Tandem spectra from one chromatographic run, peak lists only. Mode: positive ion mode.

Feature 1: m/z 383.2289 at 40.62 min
mass/charge	Relative
57.0707	39
59.9911	20
90.8742	1
116.0533	100
117.0567	2
172.1157	83
173.1189	6

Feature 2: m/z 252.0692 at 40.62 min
mass/charge	Relative
171.1045	3
174.0921	1
236.0618	12
237.0452	42
238.0476	4
252.0685	100

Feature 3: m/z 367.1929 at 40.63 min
mass/charge	Relative
237.0454	1
238.0489	6
239.0407	18
240.0451	3
252.0695	8
253.0724	30
254.0647	100
255.0683	23
256.0699	1
349.3210	1
367.1964	1

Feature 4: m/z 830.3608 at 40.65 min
mass/charge	Relative
116.0533	48
130.1250	4
147.8253	4
156.1387	100
157.1415	18
172.1158	93
173.1190	8
269.8910	5
602.7233	5
674.4738	4

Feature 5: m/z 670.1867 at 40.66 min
mass/charge	Relative
170.0969	10
171.1045	100
172.0776	5
172.1159	9
200.0528	7
202.0681	7
252.0692	11
367.7816	5
436.1466	49
589.4286	72
590.4294	12

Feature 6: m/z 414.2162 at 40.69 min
mass/charge	Relative
63.0014	6
66.8982	6
89.0603	7
95.0865	7
111.0449	6
123.1145	6
132.8433	6
301.1408	8
414.2133	100

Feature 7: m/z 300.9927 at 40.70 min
mass/charge	Relative
57.0706	4
69.0704	2
71.0863	3
71.9412	2
82.0943	2
83.0859	2
95.0860	3
121.1015	3
143.8857	2
165.9789	7
240.2327	100
241.2359	8
254.2556	3
300.9926	81

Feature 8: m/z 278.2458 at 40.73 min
mass/charge	Relative
57.0708	18
60.0451	4
69.0706	3
71.0865	2
130.1592	2
149.0237	100
157.0892	15
161.0121	4
167.0348	2
171.1042	10
172.0760	44
191.0592	3
219.0548	13
264.0932	60

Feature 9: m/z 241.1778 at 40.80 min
mass/charge	Relative
57.0707	11
90.0066	5
97.1019	7
241.1778	100

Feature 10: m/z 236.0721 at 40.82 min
mass/charge	Relative
57.0708	100
89.0605	100
171.9146	87
172.1157	89
222.0471	92

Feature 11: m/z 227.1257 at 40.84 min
mass/charge	Relative
57.0705	5
63.0507	5
67.0553	4
71.0859	4
89.9649	4
95.0860	5
97.1014	4
151.9853	4
213.1344	4
227.1258	100

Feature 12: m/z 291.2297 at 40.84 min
mass/charge	Relative
57.0706	4
67.0978	3
71.0862	4
118.0657	4
121.0286	4
143.0728	5
146.0602	5
157.0838	100
161.0601	5
205.0747	4
236.0014	19
245.3064	3
273.0676	3
291.2262	3

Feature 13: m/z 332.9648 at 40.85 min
mass/charge	Relative
91.0548	20
91.9461	4
135.9658	4
136.1128	5
166.9862	100
167.9901	4
177.1628	5
185.1155	4
191.8063	4
240.2690	8
269.2632	4
297.7490	4
332.9647	70

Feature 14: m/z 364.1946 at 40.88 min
mass/charge	Relative
57.0708	4
128.1437	2
149.0232	4
171.1047	3
172.0757	7
173.0792	1
237.0457	25
238.0488	2
252.0692	100
253.0726	10

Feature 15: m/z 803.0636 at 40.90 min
mass/charge	Relative
57.0707	18
59.9911	12
63.9547	5
90.0591	4
116.0536	59
172.1157	100
210.0646	4
217.8977	5
264.8430	5
471.1077	5
652.2825	5

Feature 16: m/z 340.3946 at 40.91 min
mass/charge	Relative
90.0089	5
96.9830	8
322.1293	7
340.3937	100

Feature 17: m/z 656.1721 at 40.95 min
mass/charge	Relative
156.0807	2
188.0524	5
202.0690	100
203.0767	46
204.0471	2
204.0801	5
219.0720	11
281.1191	6
325.1671	2
326.1769	2
358.1524	9
359.1505	2
399.2092	1
403.7434	1

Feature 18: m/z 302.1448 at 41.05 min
mass/charge	Relative
57.0707	3
69.0709	3
83.0862	3
88.0225	3
89.0601	2
95.0860	4
109.1017	3
171.1065	2
240.2327	100
241.2359	24
245.0787	2
255.1733	2
302.1453	5

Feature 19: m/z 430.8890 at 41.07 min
mass/charge	Relative
98.9848	100
132.9409	6
174.0918	8
237.7583	6
311.2952	100
312.2975	11
413.0770	11

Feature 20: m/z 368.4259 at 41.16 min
mass/charge	Relative
57.0708	22
95.0862	1
100.0763	3
156.1385	14
188.0534	7
202.0689	100
203.0767	64
204.0799	1
219.0177	2
321.0516	8
354.0304	1
368.4258	59

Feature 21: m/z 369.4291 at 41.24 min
mass/charge	Relative
57.0708	4
156.1389	3
188.0532	7
202.0690	100
203.0764	66
204.0799	7
219.0172	2
321.0521	8
322.0556	1
354.0319	1
369.4288	4

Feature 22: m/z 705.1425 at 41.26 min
mass/charge	Relative
172.1161	15
196.9553	25
198.9551	73
214.9655	24
216.9660	79
238.8370	10
256.8468	21
292.8997	19
294.8985	100
310.9094	10
312.9087	83
350.9605	47
368.9703	22
407.0226	17

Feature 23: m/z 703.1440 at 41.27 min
mass/charge	Relative
172.1170	5
196.9553	53
214.9659	76
236.8360	9
254.8460	18
292.8687	7
292.8989	100
310.9094	56
333.9253	5
348.9617	46
366.9704	24
398.2437	5
405.0222	10
644.9064	5

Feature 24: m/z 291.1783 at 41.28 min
mass/charge	Relative
57.0707	7
71.0864	5
73.9792	5
143.0727	5
146.0609	6
157.0841	100
161.0462	4
164.2072	4
183.0142	5
238.8237	5

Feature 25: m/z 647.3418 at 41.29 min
mass/charge	Relative
133.0862	4
172.1142	2
174.9728	11
195.8948	2
202.0691	22
203.0769	9
235.8055	2
273.1659	2
361.0213	3
369.0550	7
466.0165	2
493.0140	2
563.8019	2
647.3420	100

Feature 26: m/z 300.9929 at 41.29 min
mass/charge	Relative
57.0708	16
109.1017	2
130.9390	46
131.9378	7
132.9346	53
153.0139	7
155.0095	3
165.9785	3
187.0017	32
188.0043	22
188.9969	50
240.2327	100
241.2360	6
300.9928	69

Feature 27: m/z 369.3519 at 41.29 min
mass/charge	Relative
188.0533	8
189.0558	1
202.0690	100
203.0765	74
204.0801	7
219.0175	1
321.0521	8
322.0541	1
354.0325	1

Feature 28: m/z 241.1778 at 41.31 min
mass/charge	Relative
57.0708	6
63.0080	7
69.0707	12
71.0864	8
83.0863	8
103.0115	6
199.8887	6
222.9449	5
233.9176	6
241.1777	100

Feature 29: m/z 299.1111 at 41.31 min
mass/charge	Relative
57.0708	13
71.0864	1
91.0584	2
95.0863	1
109.1017	1
114.9617	3
130.9389	93
153.0137	10
187.0016	100
188.0039	3
243.0649	2
299.1108	4

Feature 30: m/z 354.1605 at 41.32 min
mass/charge	Relative
57.0707	14
71.0862	5
83.0862	4
91.0580	9
95.0861	5
160.0765	4
171.1051	12
174.0916	18
175.0991	3
188.0534	100
203.0942	30
235.0665	4
251.0732	3
321.0512	24

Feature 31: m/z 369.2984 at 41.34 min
mass/charge	Relative
188.0533	9
202.0689	100
203.0763	70
204.0801	7
219.0176	1
321.0518	8
322.0542	1
354.0317	1

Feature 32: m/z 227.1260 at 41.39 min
mass/charge	Relative
57.0708	5
69.0706	4
76.9039	2
81.0703	4
83.0863	4
95.0858	3
97.1015	3
121.1016	4
123.0809	2
135.1163	3
191.1796	3
195.1224	3
204.1298	3
227.1259	100

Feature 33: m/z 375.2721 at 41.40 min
mass/charge	Relative
57.0707	21
59.9911	12
116.0534	79
117.0571	3
171.1044	6
172.1158	100
173.1194	8
189.0608	4
203.0768	33
204.0813	4
213.1467	4
245.1236	8
246.0405	3
260.1471	9

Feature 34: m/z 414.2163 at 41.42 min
mass/charge	Relative
101.0604	6
301.1430	14
414.2161	100

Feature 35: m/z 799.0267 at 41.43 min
mass/charge	Relative
161.0500	2
168.0808	3
172.1146	3
202.0690	100
203.0736	11
289.8063	2
335.0673	23
369.0550	8
430.9774	79
431.9821	9
439.1149	3

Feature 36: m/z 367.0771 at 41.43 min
mass/charge	Relative
57.0706	5
59.0501	5
157.9477	5
183.1859	7
200.0529	9
202.0690	100
203.0766	10
233.0343	7
322.9893	9
328.9615	5
335.0668	31
349.3215	23

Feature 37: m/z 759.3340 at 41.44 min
mass/charge	Relative
188.0527	3
202.0690	100
203.0764	42
204.0793	2
321.0510	6
369.0556	64
370.0595	8
398.2424	7
404.1567	2
489.2990	1
678.4829	2
710.8567	1

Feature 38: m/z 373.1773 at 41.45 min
mass/charge	Relative
157.0838	6
172.1155	1
188.0538	2
202.0690	20
203.0757	15
204.0634	27
205.0705	22
206.0754	4
239.0896	4
245.0332	2
246.0413	5
341.2051	28
342.2104	5
373.1776	100

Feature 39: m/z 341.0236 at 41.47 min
mass/charge	Relative
52.9143	2
57.0706	4
71.0863	4
81.0703	3
83.0860	3
95.0862	5
97.1019	4
109.1016	4
123.1172	2
174.0376	100
175.0405	5
219.2099	2
275.2733	3
290.8388	2

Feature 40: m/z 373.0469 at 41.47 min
mass/charge	Relative
157.0841	11
188.0534	12
189.0563	12
190.0495	10
202.0690	79
203.0744	100
204.0648	61
204.0800	52
205.0700	84
206.0753	30
246.0404	16
324.0506	10
341.2054	93
342.2085	17

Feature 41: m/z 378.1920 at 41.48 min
mass/charge	Relative
57.0708	67
59.9911	25
61.9867	15
116.0534	98
117.0573	26
118.0492	99
172.1161	99
173.1196	64
174.1114	100
175.1155	28
203.0769	36
204.0801	17
205.0710	29
378.1922	61

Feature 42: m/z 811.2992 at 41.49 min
mass/charge	Relative
116.0535	19
137.8406	5
140.1437	76
172.1158	48
202.0689	29
234.0369	44
252.0477	8
283.0092	32
341.2047	96
342.2090	8
437.1157	100
438.1158	10
510.3278	5
578.8563	6

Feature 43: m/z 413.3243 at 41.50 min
mass/charge	Relative
85.1017	2
101.0602	2
171.0056	2
301.1416	9
413.3243	100

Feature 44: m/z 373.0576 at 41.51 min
mass/charge	Relative
157.0841	7
202.0691	31
203.0734	40
204.0628	22
204.0818	18
205.0700	26
206.0762	10
233.0330	7
245.0329	8
246.0406	21
284.1338	8
317.1150	8
341.2054	100
342.2079	14

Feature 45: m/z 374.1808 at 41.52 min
mass/charge	Relative
57.0707	13
59.9911	9
116.0534	63
171.1046	5
172.1158	100
189.0608	2
203.0767	28
204.0855	2
245.1237	8
246.0407	4
260.1472	7
341.2051	7
342.2081	3
374.1806	12

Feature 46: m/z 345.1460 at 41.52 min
mass/charge	Relative
89.0606	2
95.0867	2
289.0824	4
313.1737	10
345.1461	100

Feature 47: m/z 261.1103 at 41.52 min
mass/charge	Relative
57.0707	7
101.8593	5
116.0532	27
143.9971	8
162.0082	7
171.1042	7
172.1157	33
243.2098	5
245.1242	10
261.1090	100

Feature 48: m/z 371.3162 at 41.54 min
mass/charge	Relative
91.0580	2
129.0552	2
188.0534	8
189.0564	2
190.0477	4
202.0690	100
203.0761	74
204.0633	44
204.0797	11
205.0713	31
206.0764	2
321.0523	4
323.0490	8
324.0518	2

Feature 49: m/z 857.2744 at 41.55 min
mass/charge	Relative
59.9911	9
66.9973	4
103.0869	4
116.0534	88
140.1428	4
172.1160	100
173.1188	7
259.8515	4
310.9748	4
330.9398	4
483.0887	23
656.9821	5

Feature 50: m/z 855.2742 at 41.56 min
mass/charge	Relative
122.0912	3
172.1158	93
202.0686	7
341.2071	5
481.0905	100
482.0943	12
548.3998	3
663.5592	3

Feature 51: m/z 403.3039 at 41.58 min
mass/charge	Relative
97.1016	5
116.9792	5
174.0914	7
203.0938	6
213.1465	100
357.1454	13
362.9144	22

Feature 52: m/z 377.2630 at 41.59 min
mass/charge	Relative
57.0708	38
59.9911	20
61.9869	7
116.0534	88
117.0571	19
118.0492	38
171.1046	10
172.1161	100
173.1193	45
174.1113	56
203.0768	30
204.0802	19
205.0715	15
377.2637	14

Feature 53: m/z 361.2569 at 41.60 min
mass/charge	Relative
57.0706	29
96.9883	18
116.0535	100
172.1161	83
182.9277	15
213.1470	82
276.8479	15
327.1889	17

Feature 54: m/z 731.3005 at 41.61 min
mass/charge	Relative
165.9507	3
172.1157	3
202.0690	100
203.0761	42
321.0521	4
369.0557	56
370.0565	11
375.1941	5
376.2607	3
398.2412	18
606.9935	3
633.4539	18
634.4621	4
726.7177	3

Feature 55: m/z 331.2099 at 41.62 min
mass/charge	Relative
57.0707	2
78.9958	2
91.0548	4
98.9848	5
108.0447	3
141.8470	2
166.9859	4
248.1385	2
269.2679	3
331.2097	100

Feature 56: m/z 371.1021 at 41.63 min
mass/charge	Relative
73.0476	8
91.0580	22
129.0549	5
188.0534	10
189.0562	6
202.0690	100
203.0754	98
204.0644	32
204.0800	30
205.0715	32
285.0097	15
322.0533	2
323.0494	6
355.0707	2

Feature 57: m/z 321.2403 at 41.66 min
mass/charge	Relative
105.8702	43
130.1594	62
172.0761	56
174.0909	59
203.0934	100
204.0976	51
321.2393	82

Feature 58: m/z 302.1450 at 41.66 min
mass/charge	Relative
57.0707	3
62.0412	1
69.9011	2
71.0860	2
73.0292	3
81.0709	3
86.9757	2
88.0222	8
109.1015	2
240.2326	100
241.2363	24
268.1397	2
302.1449	7

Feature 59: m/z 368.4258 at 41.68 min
mass/charge	Relative
188.0531	7
202.0690	100
203.0767	61
204.0793	1
219.0181	1
321.0519	6
368.4263	7

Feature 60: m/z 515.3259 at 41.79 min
mass/charge	Relative
89.0604	100
116.0531	31
133.0859	28
172.1155	30
174.0912	37
234.0593	24
376.7028	22

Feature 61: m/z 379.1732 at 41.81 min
mass/charge	Relative
69.0255	6
150.9738	5
157.0838	32
251.0619	13
252.0671	6
266.0852	100
267.0885	35
268.0809	7
272.7512	5

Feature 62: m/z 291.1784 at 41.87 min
mass/charge	Relative
57.0707	5
62.9951	3
86.0969	4
118.0658	3
143.0726	3
146.0602	4
157.0839	100
161.0604	4
205.0753	3
206.0276	3
209.1292	5
218.1295	3
236.0013	26
263.1167	3

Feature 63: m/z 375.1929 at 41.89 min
mass/charge	Relative
57.0707	30
59.9911	20
116.0534	99
171.1041	13
172.1159	100
173.1189	5
188.0530	5
189.0609	3
203.0769	49
213.1468	19
245.1245	15
260.1467	4
302.1857	9
375.1961	25

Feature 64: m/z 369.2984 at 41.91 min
mass/charge	Relative
188.0535	8
202.0690	100
203.0765	66
204.0801	8
219.0177	1
321.0519	7
369.2981	10

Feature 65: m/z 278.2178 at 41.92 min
mass/charge	Relative
57.0707	15
83.8847	2
149.0238	100
157.0891	10
171.1045	4
172.0756	22
209.0695	2
237.1923	2
264.0928	42
278.2165	3

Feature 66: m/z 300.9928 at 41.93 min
mass/charge	Relative
57.0706	5
69.0709	1
71.0861	2
85.0897	1
95.0863	2
97.1015	2
165.9786	7
240.2328	100
241.2365	8
284.9505	1
300.9930	79

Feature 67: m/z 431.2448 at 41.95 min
mass/charge	Relative
71.0865	5
83.0862	4
95.0862	4
98.9848	100
116.0528	4
172.1162	6
202.0693	4
208.9534	17
210.9500	12
213.1466	7
241.1778	8
311.2948	96
312.2976	21
413.0780	6

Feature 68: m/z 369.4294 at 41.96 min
mass/charge	Relative
188.0532	8
202.0690	100
203.0765	73
204.0797	7
219.0174	1
321.0522	8
322.0551	1
354.0320	1
369.4286	6

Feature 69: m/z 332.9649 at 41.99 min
mass/charge	Relative
57.0706	3
58.0661	2
69.0707	4
71.0863	3
83.0863	2
91.0550	12
165.9783	3
166.9862	100
167.9939	19
171.0993	7
185.1154	7
213.1461	3
240.2692	10
332.9651	76

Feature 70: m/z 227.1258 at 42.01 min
mass/charge	Relative
57.0706	4
69.0706	4
83.0864	5
94.9017	2
95.0863	3
109.1013	2
135.1173	2
191.1804	2
209.1896	2
227.1259	100

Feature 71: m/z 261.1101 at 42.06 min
mass/charge	Relative
57.0707	7
78.9952	7
85.9593	8
143.9977	9
162.0076	44
189.0971	9
261.1088	100

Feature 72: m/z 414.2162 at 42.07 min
mass/charge	Relative
59.0649	7
213.1445	8
218.1185	7
301.1397	15
338.7746	9
414.2159	100

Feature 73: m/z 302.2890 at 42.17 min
mass/charge	Relative
57.0708	5
62.0203	3
88.0219	4
109.1019	3
240.2327	100
241.2361	34
249.2028	3

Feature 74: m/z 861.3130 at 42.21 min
mass/charge	Relative
59.9912	19
116.0534	79
117.0565	2
118.0492	2
172.1158	100
173.1192	10
174.1113	2
485.5338	1
527.2974	1
668.0510	1

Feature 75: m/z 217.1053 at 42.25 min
mass/charge	Relative
55.0551	2
57.0706	2
69.0706	6
83.0498	3
89.0605	6
101.0604	6
111.0446	21
111.1173	3
129.0551	9
155.0706	40
173.0813	37
174.0845	2
199.0971	4
217.1056	100

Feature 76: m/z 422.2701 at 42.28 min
mass/charge	Relative
57.0708	35
59.9910	4
77.1028	4
82.0076	4
89.0604	4
96.9832	5
116.0533	85
146.9820	5
172.1159	100
213.0541	4
250.8865	5
295.1508	5
295.1831	4

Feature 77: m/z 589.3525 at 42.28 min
mass/charge	Relative
116.0534	9
130.0577	2
172.1158	26
213.1466	100
214.1501	4
337.9328	2
398.2371	3
501.7704	2
562.8447	2

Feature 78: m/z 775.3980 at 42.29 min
mass/charge	Relative
57.0707	21
59.9910	10
116.0533	60
172.1158	100
173.1188	3
294.6778	1
398.2438	9

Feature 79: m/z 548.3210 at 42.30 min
mass/charge	Relative
56.0542	3
57.0708	50
59.9910	17
85.9139	3
116.0534	100
171.0997	7
172.1158	67
173.0786	4
192.2083	3
220.8946	3
233.2380	3
478.0828	3
508.1534	4

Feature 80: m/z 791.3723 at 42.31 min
mass/charge	Relative
57.0709	26
59.9909	14
116.0534	79
172.1159	100
173.1193	4
209.8718	2
238.2956	2
414.2195	5
725.8273	3

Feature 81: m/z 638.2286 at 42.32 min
mass/charge	Relative
57.0708	61
59.9911	34
116.0534	100
172.1158	50
173.1193	3
202.0694	5
219.0894	2
261.1099	11
262.1099	2
575.7941	3
592.6391	2

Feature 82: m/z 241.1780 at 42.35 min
mass/charge	Relative
57.0708	9
58.9016	5
69.0706	8
71.0866	7
71.9933	5
103.0765	6
132.8418	5
149.1321	5
207.2206	4
241.1777	100

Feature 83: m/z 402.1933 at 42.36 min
mass/charge	Relative
57.0708	38
59.9911	15
70.9046	4
116.0533	100
117.0569	18
118.0493	43
172.1158	58
173.1191	25
174.1108	31
213.1467	8

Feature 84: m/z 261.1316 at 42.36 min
mass/charge	Relative
57.0706	4
84.9095	2
99.1315	2
143.9970	5
157.0162	2
162.0076	12
261.1315	100

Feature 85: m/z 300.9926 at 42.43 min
mass/charge	Relative
57.0707	1
71.0865	1
73.0653	1
109.1015	1
130.1596	2
165.9777	8
240.2326	100
241.2369	8
300.9927	79

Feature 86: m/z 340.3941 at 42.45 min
mass/charge	Relative
50.0141	5
81.0706	7
174.0373	18
187.1482	6
256.8412	5
299.1920	5
340.3939	100

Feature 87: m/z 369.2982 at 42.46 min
mass/charge	Relative
57.0707	1
71.0862	1
95.0863	3
109.1018	1
113.0605	1
147.1169	1
171.1056	1
188.0536	9
202.0689	100
203.0766	77
204.0787	8
321.0518	11
324.3263	2
369.2986	19

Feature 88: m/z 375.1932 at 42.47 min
mass/charge	Relative
54.9820	11
57.0707	52
61.0479	12
100.0750	10
116.0535	100
172.1157	98
203.0749	18
210.9457	11
213.1458	55
293.1852	15
302.1860	25
375.1889	9

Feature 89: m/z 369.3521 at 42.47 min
mass/charge	Relative
57.0707	2
71.0862	1
83.0862	1
95.0862	2
109.1017	2
147.1172	3
157.0833	1
161.1323	1
188.0528	10
202.0688	100
203.0764	73
204.0797	8
321.0529	10
369.3494	3

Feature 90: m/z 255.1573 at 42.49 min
mass/charge	Relative
57.0708	13
69.0704	11
71.0862	8
81.0708	11
83.0863	10
85.1014	9
121.1017	8
213.1473	18
255.1556	100

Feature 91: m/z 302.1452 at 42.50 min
mass/charge	Relative
57.0705	3
88.0221	2
97.9306	2
201.9425	2
240.2325	100
241.2358	23
266.9624	2
302.1442	7

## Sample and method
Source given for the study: environmental samples
Study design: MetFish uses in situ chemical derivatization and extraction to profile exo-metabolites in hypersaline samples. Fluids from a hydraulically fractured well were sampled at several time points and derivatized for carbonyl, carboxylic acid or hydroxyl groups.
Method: amino acid targeted analysis
Material: fracking fluid
Project: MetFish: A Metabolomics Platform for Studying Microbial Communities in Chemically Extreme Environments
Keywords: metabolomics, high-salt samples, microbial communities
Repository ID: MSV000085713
